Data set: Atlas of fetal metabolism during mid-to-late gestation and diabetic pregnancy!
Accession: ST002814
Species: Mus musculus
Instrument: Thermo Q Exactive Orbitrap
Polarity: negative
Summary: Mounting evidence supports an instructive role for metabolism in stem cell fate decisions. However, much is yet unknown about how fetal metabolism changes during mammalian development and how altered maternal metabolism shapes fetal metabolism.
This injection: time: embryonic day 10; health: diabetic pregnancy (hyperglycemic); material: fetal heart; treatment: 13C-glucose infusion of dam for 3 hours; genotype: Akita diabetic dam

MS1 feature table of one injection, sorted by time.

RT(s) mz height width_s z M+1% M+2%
279 130.125 4.7e4 41 - - -
279 223.010 3.3e4 25 - - -
279 339.123 2.8e4 35 - - -
279 173.983 2.8e4 19 - - -
279 245.139 2.6e4 124 - - -
279 308.073 2.3e4 19 - - -
279 185.154 1.6e4 79 - - -
282 119.034 3.0e5 57 - - -
282 182.991 1.2e5 38 - - -
282 306.058 1.0e5 19 - - -
282 281.099 8.7e4 13 - - -
282 130.103 7.5e4 32 - - -
282 320.085 5.7e4 22 - - -
282 156.988 5.2e4 22 - - -
282 130.126 4.7e4 19 - - -
282 310.097 4.0e4 35 - - -
282 89.041 3.9e4 156 - - -
282 150.016 3.8e4 35 - - -
286 202.108 2.6e5 48 1 13 -
286 281.063 1.3e5 25 - - -
286 171.004 1.2e5 48 - - -
286 220.093 1.1e5 32 - - -
286 130.102 6.6e4 35 - - -
286 130.070 6.3e4 32 - - -
286 302.035 4.7e4 16 - - -
286 184.987 4.0e4 25 - - -
286 444.198 3.8e4 28 - - -
286 283.089 3.6e4 16 - - -
286 182.949 3.5e4 92 - - -
286 180.029 2.4e4 28 - - -
286 329.085 2.4e4 28 - - -
286 128.050 1.6e4 22 - - -
289 176.056 1.6e5 28 1 12 -
289 280.079 1.6e5 22 1 17 14
289 179.066 1.1e5 22 - - -
289 328.100 8.6e4 16 - - -
289 136.006 7.7e4 29 - - -
289 251.032 7.4e4 29 - - -
289 300.120 6.7e4 26 - - -
289 231.098 6.0e4 29 - - -
289 236.980 5.2e4 22 - - -
289 209.949 4.1e4 13 - - -
289 294.094 3.1e4 22 - - -
289 220.119 2.9e4 41 - - -
289 265.104 2.6e4 13 - - -
289 205.082 2.5e4 16 - - -
289 163.014 2.4e4 44 - - -
289 179.958 2.4e4 19 - - -
289 161.092 2.3e4 13 - - -
289 148.969 2.1e4 16 - - -
289 267.084 2.0e4 13 - - -
289 145.970 2.0e4 16 - - -
292 339.927 8.3e4 29 - - -
292 239.987 6.7e4 35 - - -
292 341.120 6.7e4 25 1 37 -
292 296.073 5.8e4 25 - - -
292 100.052 5.2e4 38 - - -
292 123.988 5.2e4 25 - - -
292 162.939 3.9e4 22 - - -
292 357.938 3.4e4 29 - - -
292 121.033 2.3e4 45 - - -
292 358.054 2.2e4 16 - - -
292 347.140 2.1e4 16 - - -
292 338.931 1.8e4 22 - - -
292 355.187 1.7e4 19 - - -
292 259.119 1.5e4 38 - - -
292 184.926 1.4e4 22 - - -
292 120.037 1.4e4 29 - - -
292 184.978 1.3e4 19 - - -
292 116.906 1.2e4 32 - - -
295 182.937 1.2e5 16 - - -
295 278.125 1.0e5 29 1 25 19
295 151.025 7.4e4 26 - - -
295 101.980 5.7e4 29 - - -
295 213.012 5.3e4 32 - - -
295 250.068 4.6e4 22 - - -
295 284.144 3.2e4 29 - - -
295 121.014 3.0e4 26 - - -
295 241.108 3.0e4 63 - - -
295 187.084 2.2e4 22 - - -
295 239.052 2.2e4 19 - - -
295 158.019 1.8e4 22 - - -
295 134.081 1.8e4 26 - - -
295 290.125 1.8e4 22 - - -
295 112.039 1.7e4 29 - - -
295 281.135 1.6e4 13 - - -
295 236.052 1.6e4 16 - - -
298 201.113 2.8e5 41 1 13 -
298 112.014 1.8e5 29 - - -
298 131.009 1.5e5 29 - - -
298 267.074 1.3e5 35 1 20 -
298 266.089 2.4e4 32 - - -
298 283.133 2.2e4 32 - - -
298 100.039 2.2e4 35 - - -
298 343.899 2.1e4 22 - - -
298 301.140 1.5e4 22 - - -
302 187.072 2.0e5 29 1 8 -
302 390.134 6.3e4 35 - - -
302 223.992 5.5e4 22 - - -
302 215.987 4.0e4 26 - - -
302 253.050 3.9e4 32 - - -
302 207.025 3.6e4 19 - - -
305 126.019 3.0e5 26 1 6 -
305 209.041 1.0e5 23 - - -
305 266.063 7.2e4 23 - - -
305 317.101 6.2e4 32 - - -
305 320.161 4.9e4 16 - - -
305 288.060 4.9e4 19 - - -
305 165.029 4.9e4 32 - - -
305 328.975 3.9e4 29 - - -
305 236.953 3.8e4 35 - - -
305 188.036 3.1e4 22 - - -
305 180.002 2.7e4 19 - - -
305 237.950 2.7e4 35 - - -
305 108.011 2.6e4 19 - - -
305 184.969 2.5e4 23 - - -
305 298.914 2.5e4 26 - - -
305 121.039 2.3e4 38 - - -
305 82.029 2.1e4 26 - - -
305 418.129 2.0e4 23 - - -
305 418.183 2.0e4 38 - - -
305 156.029 1.9e4 22 - - -
305 327.997 1.8e4 13 - - -
305 240.087 1.6e4 29 - - -
305 304.975 1.4e4 16 - - -
305 162.041 1.3e4 22 - - -
308 95.024 2.8e5 29 - - -
308 225.064 1.1e5 23 1 13 -
308 231.023 1.0e5 19 1 17 35
308 313.931 5.3e4 35 - - -
308 229.007 3.7e4 19 - - -
308 324.068 3.0e4 19 - - -
308 114.019 2.7e4 109 - - -
308 255.029 2.3e4 13 - - -
308 160.996 2.0e4 16 - - -
308 113.023 2.0e4 45 - - -
308 254.114 2.0e4 26 - - -
308 104.034 1.9e4 29 - - -
308 233.066 1.5e4 26 - - -
308 272.019 1.3e4 19 - - -
311 254.015 1.6e5 19 - - -
311 414.170 6.8e4 23 - - -
311 283.078 6.7e4 16 - - -
311 74.024 5.8e4 32 - - -
311 320.011 5.1e4 16 - - -
311 195.044 4.4e4 26 - - -
311 168.027 4.2e4 19 - - -
311 312.980 3.9e4 23 - - -
311 136.039 3.9e4 32 - - -
311 179.021 3.4e4 16 - - -
311 317.995 3.2e4 16 - - -
311 222.027 3.1e4 26 - - -
311 357.134 2.7e4 26 - - -
311 236.005 2.6e4 19 - - -
311 156.004 2.4e4 22 - - -
311 322.008 2.4e4 13 - - -
311 265.057 2.0e4 16 - - -
311 166.046 1.9e4 26 - - -
311 237.055 1.9e4 38 - - -
311 154.050 1.9e4 22 - - -
311 241.038 1.8e4 13 - - -
311 160.024 1.5e4 26 - - -
311 94.976 1.4e4 13 - - -
315 126.904 3.5e5 22 - - -
315 284.015 1.3e5 16 - - -
315 189.040 1.2e5 23 - - -
315 192.033 1.0e5 48 - - -
315 325.071 2.8e4 32 - - -
315 155.034 2.7e4 32 - - -
315 162.019 2.3e4 42 - - -
315 130.014 2.3e4 41 - - -
315 231.087 1.6e4 29 - - -
315 220.936 1.4e4 19 - - -
318 337.044 2.3e5 32 1 22 -
318 130.050 8.2e4 38 - - -
318 185.021 6.1e4 26 - - -
318 155.045 6.0e4 35 - - -
318 388.119 5.1e4 32 - - -
318 425.110 4.3e4 16 - - -
318 182.012 3.6e4 29 - - -
318 193.035 3.5e4 99 - - -
318 404.168 3.2e4 54 - - -
318 94.991 2.9e4 137 - - -
318 340.054 2.2e4 19 - - -
318 347.018 1.9e4 19 - - -
318 236.174 1.5e4 29 - - -
318 85.003 1.5e4 29 - - -
321 344.075 2.7e5 16 1 10 -
321 346.091 1.4e5 16 - - -
321 80.973 1.2e5 13 - - -
321 337.080 9.8e4 25 - - -
321 403.112 9.1e4 19 - - -
321 355.055 8.2e4 16 - - -
321 229.108 6.7e4 42 - - -
321 339.060 5.5e4 16 - - -
321 199.097 5.1e4 38 - - -
321 461.118 4.7e4 22 - - -
321 368.072 3.7e4 13 - - -
321 377.037 3.5e4 32 - - -
321 392.079 2.9e4 28 - - -
